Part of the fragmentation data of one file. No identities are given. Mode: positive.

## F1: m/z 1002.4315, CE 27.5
high [> 20 %]: 137.0596; 163.0752; 177.0908; 221.1170; 331.1534
mid [5–20 %]: 103.0546; 131.0492; 151.0751
low [≤ 5 %]: 287.1272

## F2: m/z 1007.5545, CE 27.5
high [> 20 %]: 921.4803; 1007.5526
mid [5–20 %]: 347.0944; 405.1356; 465.2096; 535.2879; 627.2615; 697.3411; 989.5448
low [≤ 5 %]: 85.0272; 97.0267; 909.4829; 922.4830

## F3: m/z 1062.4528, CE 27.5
high [> 20 %]: 137.0596; 163.0751; 177.0908; 221.1168; 331.1533
mid [5–20 %]: 103.0546; 131.0490; 151.0751; 287.1273; 343.1534

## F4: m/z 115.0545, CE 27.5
high [> 20 %]: 115.0544
low [≤ 5 %]: 65.0392; 70.0659; 89.0391; 97.0286

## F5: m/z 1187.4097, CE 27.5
high [> 20 %]: 605.1983

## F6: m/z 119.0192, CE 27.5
high [> 20 %]: 91.0548; 119.0191
mid [5–20 %]: 101.0087
low [≤ 5 %]: 93.9111; 106.9254

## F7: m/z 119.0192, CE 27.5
high [> 20 %]: 91.0548; 119.0191
mid [5–20 %]: 101.0087
low [≤ 5 %]: 93.9111; 106.9254

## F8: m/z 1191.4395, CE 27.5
high [> 20 %]: 607.2137
mid [5–20 %]: 410.1329

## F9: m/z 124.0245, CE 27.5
high [> 20 %]: 101.0087; 119.0191
low [≤ 5 %]: 120.0199

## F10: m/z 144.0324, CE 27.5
high [> 20 %]: 60.9585; 102.0092; 102.9686; 103.0063; 119.0189; 120.0199; 120.9789; 121.0165; 138.0304
mid [5–20 %]: 101.0085; 137.0296; 138.0419; 138.9892; 139.0266; 144.0323
low [≤ 5 %]: 98.9756; 138.9993

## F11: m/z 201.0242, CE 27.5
high [> 20 %]: 119.0190; 131.0188; 137.0294; 201.0241
mid [5–20 %]: 56.9656; 98.9757; 101.0086; 116.9860; 134.9964; 149.0293; 173.0296; 175.0275; 191.0397
low [≤ 5 %]: 177.0072; 193.0380

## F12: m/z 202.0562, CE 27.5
high [> 20 %]: 119.0191; 156.9747; 161.0294; 174.9851; 179.9908; 198.0015
mid [5–20 %]: 60.9227; 100.0248; 101.0088; 118.0357; 120.0198; 137.0297; 138.9644; 142.0351; 158.9717; 160.0460; 179.0400
low [≤ 5 %]: 85.0292

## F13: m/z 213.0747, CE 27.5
high [> 20 %]: 196.0479; 213.0747
mid [5–20 %]: 53.9267

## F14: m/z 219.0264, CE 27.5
high [> 20 %]: 94.9301
mid [5–20 %]: 98.9757; 116.9862; 219.0256

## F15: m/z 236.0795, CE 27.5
high [> 20 %]: 149.0111; 162.0427; 177.0662; 236.0793
mid [5–20 %]: 133.0162; 176.0584; 192.0896

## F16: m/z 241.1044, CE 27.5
high [> 20 %]: 241.1043
low [≤ 5 %]: 67.0550; 69.0343; 71.0498; 79.0546; 81.0704; 91.8689; 95.0493; 97.0286; 98.9759; 105.0701; 107.0855; 116.9862; 121.1011; 127.0384; 133.0777; 153.0190; 199.1105

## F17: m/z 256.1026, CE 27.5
high [> 20 %]: 124.0394
mid [5–20 %]: 57.0343; 98.9756; 116.9861; 189.0391
low [≤ 5 %]: 133.0497

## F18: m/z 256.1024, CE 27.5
high [> 20 %]: 124.0394
low [≤ 5 %]: 57.0343

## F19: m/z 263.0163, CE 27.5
high [> 20 %]: 101.0087; 119.0191; 143.0189; 161.0295; 203.0399
mid [5–20 %]: 85.0290; 131.0190; 155.0187; 173.0294; 191.0400
low [≤ 5 %]: 216.1423; 221.0510

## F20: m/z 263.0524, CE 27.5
high [> 20 %]: 263.0523
low [≤ 5 %]: 56.0503; 135.9858; 201.0509; 217.0470

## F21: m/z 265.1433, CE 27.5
high [> 20 %]: 69.0342; 91.0547; 93.0703; 95.0496; 105.0701; 119.0857; 120.0812; 121.0651; 131.0854; 135.0805; 147.0804; 159.0804; 159.1168; 175.0755; 177.0545; 187.1118; 203.1066; 265.1462

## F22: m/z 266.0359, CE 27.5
high [> 20 %]: 177.0093; 219.0197; 261.0302
mid [5–20 %]: 119.0191; 243.0197; 262.0318

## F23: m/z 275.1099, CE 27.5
high [> 20 %]: 98.9757; 275.1097
mid [5–20 %]: 56.9656; 116.9861; 134.9965
low [≤ 5 %]: 189.0432; 190.9542; 232.9644; 256.9644; 257.0265

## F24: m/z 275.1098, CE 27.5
high [> 20 %]: 98.9757; 116.9860; 275.1098
mid [5–20 %]: 56.9655; 134.9963; 232.9646; 256.9642
low [≤ 5 %]: 172.9434; 257.0269

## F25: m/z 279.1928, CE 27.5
high [> 20 %]: 279.1927
mid [5–20 %]: 149.0232
low [≤ 5 %]: 57.0706; 121.0286; 153.0176; 219.0801

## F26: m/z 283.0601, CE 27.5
high [> 20 %]: 56.9656; 124.0069; 142.0174; 160.0280; 203.0336; 221.0434
mid [5–20 %]: 97.9918; 98.9757; 116.9859; 140.0016; 158.0122; 159.0439; 172.9428; 186.0072; 204.0178; 237.0547; 239.0707; 283.0599

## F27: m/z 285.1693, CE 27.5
high [> 20 %]: 55.0550; 57.0343; 67.0550; 79.0548; 81.0340; 81.0705; 83.0861; 85.0290; 91.0547; 93.0703; 95.0495; 105.0702; 119.0857; 147.1167; 175.1116; 193.1222; 211.1326; 285.1681

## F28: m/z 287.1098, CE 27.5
high [> 20 %]: 287.1098
mid [5–20 %]: 190.9536
low [≤ 5 %]: 56.9655; 70.9813; 98.9757; 110.9756; 116.9861; 130.9326; 134.9963; 153.0181; 172.9434; 175.0274; 208.9645; 214.9530; 219.0193; 232.9646; 237.0280; 250.9750

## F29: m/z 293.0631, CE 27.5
high [> 20 %]: 94.9299; 161.9951; 293.0626
mid [5–20 %]: 118.0863; 175.1191; 218.8852
low [≤ 5 %]: 63.9335; 84.8823; 95.0916; 119.0193; 122.8813; 131.0180; 143.0192; 161.0294; 173.0294; 257.0577

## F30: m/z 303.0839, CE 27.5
high [> 20 %]: 56.9656; 98.9758; 116.9859; 141.0524; 158.9974; 172.9436; 177.0072; 257.0078; 275.0178
mid [5–20 %]: 70.9208; 70.9241; 110.8424; 234.9979

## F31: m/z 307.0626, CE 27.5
high [> 20 %]: 261.0305
mid [5–20 %]: 119.0192; 139.0388; 177.0093; 219.0197; 243.0194; 262.0313
low [≤ 5 %]: 161.0295

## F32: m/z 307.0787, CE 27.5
high [> 20 %]: 101.0087; 119.0191; 131.0192; 143.0189; 155.0191; 161.0294; 173.0295; 205.0192; 221.0506; 307.0769
mid [5–20 %]: 113.0086; 185.0299; 191.0402; 202.8912; 203.0408; 223.0297; 239.0613; 263.0611

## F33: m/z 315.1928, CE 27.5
high [> 20 %]: 315.1928
low [≤ 5 %]: 57.0706; 62.0608; 71.0863; 98.9761; 116.9858; 234.9288; 258.2789

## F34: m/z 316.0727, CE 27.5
high [> 20 %]: 219.0200; 261.0304; 316.0728
mid [5–20 %]: 98.9759; 116.9860; 119.0192; 177.0094; 243.0194; 262.0317; 263.0286
low [≤ 5 %]: 178.0107; 220.0206; 274.9733; 303.0074

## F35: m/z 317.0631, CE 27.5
high [> 20 %]: 317.0633
low [≤ 5 %]: 50.9731; 115.9913; 277.0273

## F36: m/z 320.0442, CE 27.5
high [> 20 %]: 56.9656; 84.9603; 183.0330; 201.0432; 207.0327; 211.0276; 225.0434; 253.0381; 255.0174; 273.0280
mid [5–20 %]: 116.9863; 193.0174; 195.0331; 235.0276; 237.0068; 271.0489; 297.0281; 315.0378

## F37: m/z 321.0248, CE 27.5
high [> 20 %]: 201.0241; 219.0347; 321.0247
mid [5–20 %]: 94.9301; 173.0295; 303.0138
low [≤ 5 %]: 101.0088; 119.0192; 131.0186; 143.0185; 155.0189; 175.9871; 204.9774; 213.0242; 222.9883; 231.0353; 241.0141; 261.0445

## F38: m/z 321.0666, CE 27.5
high [> 20 %]: 173.0295; 201.0244; 219.0349
mid [5–20 %]: 101.0088; 113.0087; 119.0192; 131.0191; 143.0188; 155.0188; 161.0298; 213.0243; 220.0370; 231.0350; 249.0451; 261.0463; 303.0141; 321.0658
low [≤ 5 %]: 239.0610

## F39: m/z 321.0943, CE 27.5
high [> 20 %]: 321.0945
mid [5–20 %]: 80.0201; 110.0938; 240.1081

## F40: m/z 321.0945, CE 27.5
high [> 20 %]: 56.9656; 69.9924; 98.9756; 101.0087; 110.9756; 116.9859; 119.0191; 129.0223; 133.0347; 147.0331; 158.9963; 177.0428; 187.0087; 215.0031; 219.0167; 237.0276; 247.0297; 303.0130

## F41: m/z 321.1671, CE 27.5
high [> 20 %]: 321.1667
low [≤ 5 %]: 59.9226; 92.8566; 133.9441; 261.0897

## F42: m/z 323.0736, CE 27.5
high [> 20 %]: 98.9757; 116.9859; 158.9962; 177.0067; 323.0733
mid [5–20 %]: 56.9656; 94.9302; 110.9757; 128.9857; 134.9964; 170.9967; 189.0070; 207.0178; 210.9074; 220.9962; 236.8867; 237.0279; 248.8960

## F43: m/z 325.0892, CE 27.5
high [> 20 %]: 325.0891
low [≤ 5 %]: 53.9315; 70.9190; 147.9159; 162.0300; 185.0424; 194.0606; 273.7236; 309.9856

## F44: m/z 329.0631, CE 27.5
high [> 20 %]: 98.9846
mid [5–20 %]: 174.9921; 304.9852

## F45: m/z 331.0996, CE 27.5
high [> 20 %]: 331.0996
mid [5–20 %]: 98.9846
low [≤ 5 %]: 100.9890; 169.0473; 174.9916; 176.9892

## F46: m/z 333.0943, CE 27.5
high [> 20 %]: 98.9846; 333.0945
mid [5–20 %]: 84.0453; 100.9887; 130.0651; 176.9894; 188.0706
low [≤ 5 %]: 137.0607

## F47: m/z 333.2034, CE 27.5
high [> 20 %]: 333.2032
low [≤ 5 %]: 91.0548; 98.2350; 98.9847

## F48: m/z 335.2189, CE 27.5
high [> 20 %]: 335.2188
low [≤ 5 %]: 70.0808; 70.0842; 79.0549; 101.9944; 106.9126; 265.9339; 268.1389; 316.7102

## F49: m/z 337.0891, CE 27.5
high [> 20 %]: 337.0884
low [≤ 5 %]: 63.0338; 93.0712; 94.9635; 136.8259

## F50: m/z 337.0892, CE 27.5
high [> 20 %]: 56.9656; 337.0876
mid [5–20 %]: 98.9758; 110.9754; 128.9859; 156.9806; 158.9962; 174.9912; 201.0069; 219.0176; 237.0286; 251.0438; 255.0152; 273.0282; 293.0554
low [≤ 5 %]: 140.9859; 182.9970; 261.0266

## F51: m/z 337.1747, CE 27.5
high [> 20 %]: 337.1745
low [≤ 5 %]: 55.0551; 62.0610; 67.0548; 79.0549; 81.0704; 91.0547; 95.0860; 104.8551; 105.0699; 107.0862; 109.1015; 162.9397; 173.0539; 234.0679; 262.0626; 305.0818; 314.1629

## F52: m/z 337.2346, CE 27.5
high [> 20 %]: 337.2344
low [≤ 5 %]: 62.0606; 67.0552; 71.0202; 79.0548; 95.0858; 96.9221; 153.0879; 195.2471; 320.2586

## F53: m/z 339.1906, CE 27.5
high [> 20 %]: 339.1903
low [≤ 5 %]: 55.0551; 57.0705; 67.0549; 69.0704; 81.0703; 93.0704; 95.0863; 98.9758; 116.9868; 119.0867; 193.0495; 217.0801; 274.9748; 292.9857

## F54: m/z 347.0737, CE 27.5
high [> 20 %]: 347.0736
low [≤ 5 %]: 54.0256; 63.0751; 79.9212; 119.0179; 143.0192; 161.0297; 189.0033; 193.1105; 203.0758

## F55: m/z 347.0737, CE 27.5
high [> 20 %]: 72.0814; 83.0498; 84.0456; 84.0813; 85.0287; 86.0968; 103.8518; 136.0611; 137.0601; 139.0840; 151.0752; 207.0101; 301.0905

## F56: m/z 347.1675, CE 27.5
high [> 20 %]: 347.1672
low [≤ 5 %]: 85.0290; 98.9757; 123.0441; 237.0082; 279.0744

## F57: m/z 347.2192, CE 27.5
high [> 20 %]: 347.2190
low [≤ 5 %]: 88.0764; 135.0803; 177.1278; 227.8059; 235.1312; 249.1463; 265.1423

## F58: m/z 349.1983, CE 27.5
high [> 20 %]: 349.1980
low [≤ 5 %]: 67.0548; 70.0658; 79.0548; 81.0707; 88.0757; 91.0547; 104.0133; 105.0699; 137.0573; 235.1287; 267.9099; 286.2747

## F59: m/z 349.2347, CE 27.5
high [> 20 %]: 349.2350
mid [5–20 %]: 237.1684
low [≤ 5 %]: 57.0705; 67.0549; 69.9350; 71.0866; 80.9484; 81.0704; 95.0860; 116.9246; 123.0812; 275.2006; 280.9963; 293.2316; 320.7228

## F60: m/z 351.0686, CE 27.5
high [> 20 %]: 351.0683
low [≤ 5 %]: 52.4115; 55.5263; 67.3897; 70.8007; 74.5585; 87.8234; 97.7827; 98.2304; 105.5336; 131.5686; 149.8313; 154.8513

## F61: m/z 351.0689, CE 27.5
high [> 20 %]: 351.0687
mid [5–20 %]: 119.0192; 205.0193; 219.0349; 247.0288
low [≤ 5 %]: 81.0339; 133.0345; 177.0249; 187.0079; 215.0032; 250.0516; 341.3882

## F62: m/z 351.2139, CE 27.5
high [> 20 %]: 351.2140
low [≤ 5 %]: 239.0023; 253.7707; 311.3890

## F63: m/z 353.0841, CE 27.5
high [> 20 %]: 353.0841
mid [5–20 %]: 112.8960; 232.9968
low [≤ 5 %]: 56.9653; 94.9298; 98.9759; 133.1337; 145.1193; 158.9960; 274.1584; 314.6965

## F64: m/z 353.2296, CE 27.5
high [> 20 %]: 353.2296
low [≤ 5 %]: 66.0140; 67.0551; 79.0546; 81.0704; 93.0702; 105.0705; 107.0852; 146.8742; 187.8061

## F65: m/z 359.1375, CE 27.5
high [> 20 %]: 98.9757; 116.9861; 134.9964; 158.9963; 177.0069
mid [5–20 %]: 56.9656; 97.9680; 110.9756; 115.9783; 128.9860; 146.9964; 189.0068; 207.0174; 257.1062; 265.0234; 269.1056; 287.1162; 359.1391

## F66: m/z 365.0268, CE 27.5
high [> 20 %]: 185.0420; 203.0524
mid [5–20 %]: 56.9656; 98.9757; 116.9864; 156.9814; 174.9910; 237.0064; 245.0486; 255.0182; 267.0230; 273.0275; 305.1078
low [≤ 5 %]: 161.0661; 188.9713; 230.9825; 263.0078; 337.0239

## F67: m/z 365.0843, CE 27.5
high [> 20 %]: 56.9657; 98.9759; 142.0174; 160.0278; 185.0424; 203.0343; 203.0527; 221.0443; 245.0475; 305.1085
mid [5–20 %]: 69.8919; 116.9859; 119.0188; 161.0659; 188.9709; 202.9864; 203.0749; 263.0085

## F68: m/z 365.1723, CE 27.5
high [> 20 %]: 56.9657; 171.1585; 255.0911; 273.1017; 319.1492; 323.6653

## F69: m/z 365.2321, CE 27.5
high [> 20 %]: 57.0343; 67.0550; 79.0548; 81.0705; 85.0653; 91.0547; 93.0704; 95.0496; 109.0650; 113.0599; 135.0804; 273.1847; 291.1950; 365.2296
mid [5–20 %]: 105.0702; 107.0860; 119.0856; 131.0854

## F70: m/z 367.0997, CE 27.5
high [> 20 %]: 367.0999
low [≤ 5 %]: 94.9301; 98.9756; 112.8762; 116.9860; 177.9995; 226.9618; 239.2320

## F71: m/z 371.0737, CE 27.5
high [> 20 %]: 371.0726
mid [5–20 %]: 70.7259; 98.2315; 181.3327; 194.3725

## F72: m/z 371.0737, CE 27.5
high [> 20 %]: 56.9656; 69.0343; 85.0289; 97.0286; 98.9758; 118.0351; 158.9970; 161.0283; 161.0768; 187.0563; 200.0444; 205.0663; 229.0662; 239.0877; 256.9613; 285.0925; 294.9163; 371.0717

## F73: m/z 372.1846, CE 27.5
high [> 20 %]: 331.1575; 349.1683
mid [5–20 %]: 56.9656; 199.0640; 217.0749; 343.0797; 350.1710; 372.1857
low [≤ 5 %]: 203.0587

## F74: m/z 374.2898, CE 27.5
high [> 20 %]: 101.9093; 103.0912; 125.0953; 205.1439; 211.0581; 237.0479; 343.9334

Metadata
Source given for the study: Stachyurus yunnanensis
Acquired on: Q Exactive
Project: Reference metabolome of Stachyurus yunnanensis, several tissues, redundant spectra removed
